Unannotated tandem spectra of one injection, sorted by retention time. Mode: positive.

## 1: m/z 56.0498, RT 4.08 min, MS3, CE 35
Dominant (> 50 %): 56.050 | Intermediate (15–50 %): 51.749

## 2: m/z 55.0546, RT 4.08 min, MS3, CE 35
Dominant (> 50 %): 51.238 52.105 52.724

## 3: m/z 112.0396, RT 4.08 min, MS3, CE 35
Dominant (> 50 %): 112.039 | Minor (≤ 15 %): 56.050 74.276 94.028 98.503

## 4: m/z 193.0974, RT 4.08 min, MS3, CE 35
Dominant (> 50 %): 82.065 112.039 193.097 | Intermediate (15–50 %): 55.054 149.072 175.087 | Minor (≤ 15 %): 56.287 60.316 111.056 128.228 137.072

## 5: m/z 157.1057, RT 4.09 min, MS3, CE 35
Dominant (> 50 %): 59.405 80.268 116.936 119.290 125.852 148.180

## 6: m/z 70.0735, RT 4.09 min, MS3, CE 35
Dominant (> 50 %): 51.104 52.164 52.384 52.623 60.464 66.927

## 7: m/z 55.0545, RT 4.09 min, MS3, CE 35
Dominant (> 50 %): 50.268 50.397

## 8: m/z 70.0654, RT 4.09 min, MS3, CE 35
Dominant (> 50 %): 70.065 | Minor (≤ 15 %): 69.546

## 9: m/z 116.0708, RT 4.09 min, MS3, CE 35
Dominant (> 50 %): 53.998 57.364 92.849

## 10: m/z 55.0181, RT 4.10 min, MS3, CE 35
Dominant (> 50 %): 52.532 53.166

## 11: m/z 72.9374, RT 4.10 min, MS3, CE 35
Dominant (> 50 %): 72.937 | Intermediate (15–50 %): 55.935

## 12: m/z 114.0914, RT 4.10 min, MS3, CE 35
Dominant (> 50 %): 52.901 55.151 56.395 64.739 66.587 72.937 80.097 80.689 89.735 96.749 106.244 108.407 109.918 111.778

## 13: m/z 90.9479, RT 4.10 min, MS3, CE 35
Dominant (> 50 %): 60.639 70.947 72.938

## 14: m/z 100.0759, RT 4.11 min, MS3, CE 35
Dominant (> 50 %): 100.076 | Intermediate (15–50 %): 56.050 | Minor (≤ 15 %): 55.054 82.066 87.945

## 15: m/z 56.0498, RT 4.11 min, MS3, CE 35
Dominant (> 50 %): 56.050

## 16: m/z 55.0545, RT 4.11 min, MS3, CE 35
Dominant (> 50 %): 50.502 51.960

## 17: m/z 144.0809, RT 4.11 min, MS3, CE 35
Dominant (> 50 %): 144.081 | Minor (≤ 15 %): 77.039 91.055 95.050 103.054 115.054 116.063 117.071 127.054 128.049

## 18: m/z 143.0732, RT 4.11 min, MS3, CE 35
Dominant (> 50 %): 143.073 | Intermediate (15–50 %): 103.054 115.054 117.071 128.049 | Minor (≤ 15 %): 68.201 77.039 91.054 95.050 102.046 116.063 127.054

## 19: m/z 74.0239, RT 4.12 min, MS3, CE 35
Dominant (> 50 %): 50.932 50.979 51.200 51.672 54.794 55.236 56.882 59.449 59.456 63.754 65.039 66.166 68.404 72.207

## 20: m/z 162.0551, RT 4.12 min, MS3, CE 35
Dominant (> 50 %): 162.055 | Intermediate (15–50 %): 116.050 134.060 144.045 | Minor (≤ 15 %): 89.039 91.054 106.065

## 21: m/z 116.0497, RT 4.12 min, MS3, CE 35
Dominant (> 50 %): 89.039 116.050 | Minor (≤ 15 %): 63.023

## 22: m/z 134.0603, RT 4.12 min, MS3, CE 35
Dominant (> 50 %): 134.060 | Intermediate (15–50 %): 116.050 | Minor (≤ 15 %): 60.080 77.521 79.055 89.039 106.065 107.049 115.537

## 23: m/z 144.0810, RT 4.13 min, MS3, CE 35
Dominant (> 50 %): 144.081 | Minor (≤ 15 %): 50.898 89.758 115.055 117.071 128.050 142.067

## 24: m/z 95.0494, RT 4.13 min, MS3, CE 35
Dominant (> 50 %): 77.039 89.039 95.050

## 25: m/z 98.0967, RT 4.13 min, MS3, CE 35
Dominant (> 50 %): 70.066 98.097 | Intermediate (15–50 %): 69.035 89.039

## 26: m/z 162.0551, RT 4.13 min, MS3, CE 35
Dominant (> 50 %): 162.055 | Intermediate (15–50 %): 116.050 144.045 | Minor (≤ 15 %): 70.792 148.181 152.002 157.878

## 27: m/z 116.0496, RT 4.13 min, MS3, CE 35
Dominant (> 50 %): 89.039 116.050 | Minor (≤ 15 %): 63.023

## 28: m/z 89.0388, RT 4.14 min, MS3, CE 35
Dominant (> 50 %): 63.023 89.039 | Minor (≤ 15 %): 72.274

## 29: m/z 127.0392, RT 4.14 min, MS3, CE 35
Dominant (> 50 %): 127.039 | Minor (≤ 15 %): 53.039 55.018 60.823 71.863 90.755 108.074 109.028

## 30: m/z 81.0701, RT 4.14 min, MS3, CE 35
Dominant (> 50 %): 53.039 79.055 81.070

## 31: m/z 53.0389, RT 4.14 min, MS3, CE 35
Dominant (> 50 %): 51.023 | Intermediate (15–50 %): 53.038

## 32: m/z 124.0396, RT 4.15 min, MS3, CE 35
Dominant (> 50 %): 124.040 | Intermediate (15–50 %): 78.034 80.050 | Minor (≤ 15 %): 53.039 65.827 96.045

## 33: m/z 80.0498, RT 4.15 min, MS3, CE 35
Dominant (> 50 %): 80.050 | Intermediate (15–50 %): 53.039 | Minor (≤ 15 %): 65.668

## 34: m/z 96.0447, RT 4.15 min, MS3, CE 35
Dominant (> 50 %): 96.045 | Intermediate (15–50 %): 78.034 | Minor (≤ 15 %): 62.689 68.050

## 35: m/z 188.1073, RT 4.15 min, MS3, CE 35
Dominant (> 50 %): 188.107 | Intermediate (15–50 %): 144.081 | Minor (≤ 15 %): 54.629 58.558 95.050 107.073 178.270 178.297

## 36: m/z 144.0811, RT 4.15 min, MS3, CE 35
Dominant (> 50 %): 144.081 | Minor (≤ 15 %): 103.054

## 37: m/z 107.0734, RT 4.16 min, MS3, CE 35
Dominant (> 50 %): 92.050 107.073 | Intermediate (15–50 %): 50.593 65.040 69.741 97.233

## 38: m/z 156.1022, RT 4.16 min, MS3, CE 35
Dominant (> 50 %): 92.818 148.168

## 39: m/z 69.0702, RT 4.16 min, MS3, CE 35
Dominant (> 50 %): 60.437 62.357

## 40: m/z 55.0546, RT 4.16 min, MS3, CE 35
Dominant (> 50 %): 51.023 51.855 52.136 53.026 | Intermediate (15–50 %): 53.422

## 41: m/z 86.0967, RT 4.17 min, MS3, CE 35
Dominant (> 50 %): 57.058 | Intermediate (15–50 %): 56.050 69.070 86.097 | Minor (≤ 15 %): 58.066 75.783

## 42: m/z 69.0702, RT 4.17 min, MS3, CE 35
Dominant (> 50 %): 51.061 57.090 59.300 60.008 61.067 62.952 65.671 65.930 67.552

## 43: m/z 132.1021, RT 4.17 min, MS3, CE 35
Dominant (> 50 %): 53.594 109.775

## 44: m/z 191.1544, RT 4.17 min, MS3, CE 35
Dominant (> 50 %): 191.154 | Minor (≤ 15 %): 76.376 87.440 93.880 116.812 148.174 178.266 178.297

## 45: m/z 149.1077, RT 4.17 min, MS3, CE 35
Dominant (> 50 %): 149.107 | Intermediate (15–50 %): 148.179

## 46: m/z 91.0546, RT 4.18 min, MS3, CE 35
Dominant (> 50 %): 50.687 51.783 53.154 54.639 57.987 63.107 65.244 65.442 68.728 74.642 85.967 86.142 86.608 91.054

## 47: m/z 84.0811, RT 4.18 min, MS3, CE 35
Dominant (> 50 %): 84.081 | Intermediate (15–50 %): 56.050 | Minor (≤ 15 %): 55.055 63.203 67.055 82.066

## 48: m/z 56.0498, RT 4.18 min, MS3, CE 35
Dominant (> 50 %): 50.789 52.428

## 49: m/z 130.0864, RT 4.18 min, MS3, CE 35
Dominant (> 50 %): 54.480 73.949 79.776

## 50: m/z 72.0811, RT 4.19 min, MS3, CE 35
Dominant (> 50 %): 72.081 | Intermediate (15–50 %): 57.058 70.065 | Minor (≤ 15 %): 55.055 56.050

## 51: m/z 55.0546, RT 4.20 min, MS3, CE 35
Dominant (> 50 %): 51.552 51.934 53.061

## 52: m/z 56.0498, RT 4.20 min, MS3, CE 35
Dominant (> 50 %): 56.050 | Intermediate (15–50 %): 51.458 51.892 52.555 52.997

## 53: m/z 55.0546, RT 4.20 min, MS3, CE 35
Dominant (> 50 %): 50.786

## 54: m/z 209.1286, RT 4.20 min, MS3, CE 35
Dominant (> 50 %): 109.076 147.092 209.127 | Intermediate (15–50 %): 55.054 95.073 135.092 148.184 178.277 191.118 | Minor (≤ 15 %): 72.872 74.787

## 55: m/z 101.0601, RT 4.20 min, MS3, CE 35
Dominant (> 50 %): 55.055 | Intermediate (15–50 %): 59.049

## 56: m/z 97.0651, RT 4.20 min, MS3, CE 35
Dominant (> 50 %): 50.949 51.420 55.967 61.587 65.763 66.055 67.675 68.874 68.953 75.273 84.513 88.886 90.941 91.308

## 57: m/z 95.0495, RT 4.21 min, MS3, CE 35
Dominant (> 50 %): 72.536 91.826

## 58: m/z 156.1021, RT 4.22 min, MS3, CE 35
Dominant (> 50 %): 67.314 89.016 139.785 148.172

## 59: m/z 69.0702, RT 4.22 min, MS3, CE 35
Dominant (> 50 %): 51.023 65.039 | Intermediate (15–50 %): 53.039 66.001

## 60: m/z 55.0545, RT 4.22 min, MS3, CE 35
Dominant (> 50 %): 51.023 | Intermediate (15–50 %): 53.039

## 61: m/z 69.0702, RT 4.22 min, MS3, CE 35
Dominant (> 50 %): 50.034 52.164 59.588 60.075 60.200 60.995 61.296 61.580 62.605 63.788

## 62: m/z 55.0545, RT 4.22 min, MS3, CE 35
Dominant (> 50 %): 54.043 54.831 54.948

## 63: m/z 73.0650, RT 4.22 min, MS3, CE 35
Dominant (> 50 %): 54.944 55.054 58.043

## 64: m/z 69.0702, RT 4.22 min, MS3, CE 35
Dominant (> 50 %): 50.289 51.023 51.082 51.846 52.351 53.645 54.459 56.744 59.542 59.971 62.754 63.034

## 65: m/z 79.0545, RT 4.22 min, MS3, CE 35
Dominant (> 50 %): 77.039 | Intermediate (15–50 %): 52.703

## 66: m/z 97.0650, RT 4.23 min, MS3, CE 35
Dominant (> 50 %): 50.940 52.646 53.617 59.049 66.159 70.133 71.814 72.927 73.638 76.477 81.574 81.982 84.623 93.687

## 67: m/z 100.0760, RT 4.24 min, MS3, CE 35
Dominant (> 50 %): 100.076 | Intermediate (15–50 %): 56.050 | Minor (≤ 15 %): 55.054 82.065 86.947 98.172

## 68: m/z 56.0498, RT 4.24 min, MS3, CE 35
Dominant (> 50 %): 56.050 | Intermediate (15–50 %): 50.007 53.118 53.960 | Minor (≤ 15 %): 51.188

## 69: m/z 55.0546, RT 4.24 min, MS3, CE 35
Dominant (> 50 %): 50.081 52.451

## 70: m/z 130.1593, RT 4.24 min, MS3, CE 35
Dominant (> 50 %): 53.429 57.070 104.510

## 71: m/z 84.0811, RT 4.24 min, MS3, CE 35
Dominant (> 50 %): 84.081 | Intermediate (15–50 %): 56.050 | Minor (≤ 15 %): 55.055 67.054 78.039 82.065

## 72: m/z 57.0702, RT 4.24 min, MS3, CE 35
Dominant (> 50 %): 51.064 51.122 51.362 51.367 51.468 52.200 53.039 54.046 54.505 54.626

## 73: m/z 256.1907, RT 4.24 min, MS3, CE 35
Dominant (> 50 %): 148.175 178.278 238.180 256.192 | Intermediate (15–50 %): 53.863 81.849 88.127 102.749 140.712 157.878 204.118 220.173 235.337

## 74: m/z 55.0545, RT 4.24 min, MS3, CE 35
Dominant (> 50 %): 51.023 53.039

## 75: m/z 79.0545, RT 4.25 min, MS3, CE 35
Dominant (> 50 %): 53.039 54.232 57.168 77.039 79.055

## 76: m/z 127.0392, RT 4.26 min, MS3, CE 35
Dominant (> 50 %): 127.039 | Minor (≤ 15 %): 53.039 55.018 109.029

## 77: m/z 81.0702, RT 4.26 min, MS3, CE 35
Dominant (> 50 %): 53.039 79.055 81.070

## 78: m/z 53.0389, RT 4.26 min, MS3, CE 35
Dominant (> 50 %): 51.023 | Intermediate (15–50 %): 53.039

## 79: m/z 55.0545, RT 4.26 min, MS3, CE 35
Dominant (> 50 %): 51.120 51.254 52.451

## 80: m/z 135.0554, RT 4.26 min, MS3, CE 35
Dominant (> 50 %): 135.056 | Intermediate (15–50 %): 80.049 104.469 | Minor (≤ 15 %): 97.547 109.522

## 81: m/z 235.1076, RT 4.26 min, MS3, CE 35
Dominant (> 50 %): 135.055 | Intermediate (15–50 %): 55.055 148.179 178.261 178.298 235.108 | Minor (≤ 15 %): 70.735

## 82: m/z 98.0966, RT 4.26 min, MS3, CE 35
Dominant (> 50 %): 70.065 98.097 | Intermediate (15–50 %): 85.094 | Minor (≤ 15 %): 80.447

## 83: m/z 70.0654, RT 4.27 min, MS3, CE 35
Dominant (> 50 %): 50.940 51.024 51.256 54.442 55.702 56.463 59.178 59.626 60.543 67.229 67.368 67.983

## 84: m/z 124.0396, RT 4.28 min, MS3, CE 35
Dominant (> 50 %): 124.039 | Intermediate (15–50 %): 78.035 80.050 | Minor (≤ 15 %): 53.039 79.139 93.030 96.045

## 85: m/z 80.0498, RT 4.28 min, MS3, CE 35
Dominant (> 50 %): 80.050 | Intermediate (15–50 %): 53.039

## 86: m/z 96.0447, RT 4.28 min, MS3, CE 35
Dominant (> 50 %): 96.045 | Intermediate (15–50 %): 78.034 | Minor (≤ 15 %): 62.207 68.050 84.350

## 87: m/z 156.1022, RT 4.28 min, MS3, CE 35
Dominant (> 50 %): 52.714 100.198 115.975 148.184

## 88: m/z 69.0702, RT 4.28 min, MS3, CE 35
Dominant (> 50 %): 53.396 62.558

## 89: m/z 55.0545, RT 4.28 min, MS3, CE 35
Dominant (> 50 %): 50.653

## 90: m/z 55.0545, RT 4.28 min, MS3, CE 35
Dominant (> 50 %): 51.904 53.207 53.272

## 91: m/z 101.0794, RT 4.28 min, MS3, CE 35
Dominant (> 50 %): 68.200 90.652

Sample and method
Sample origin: Homo sapiens
Acquired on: Thermo Fusion Tribrid Orbitrap
Extract: 80% methanol with 0.1% formic acid
Material: feces
Run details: chromatography: Reversed phase; BEH C18 column (2.1 × 100 mm, 1.7 µm particle size; ); treatment: defined diet
Data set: Global profiling for human feces
Repository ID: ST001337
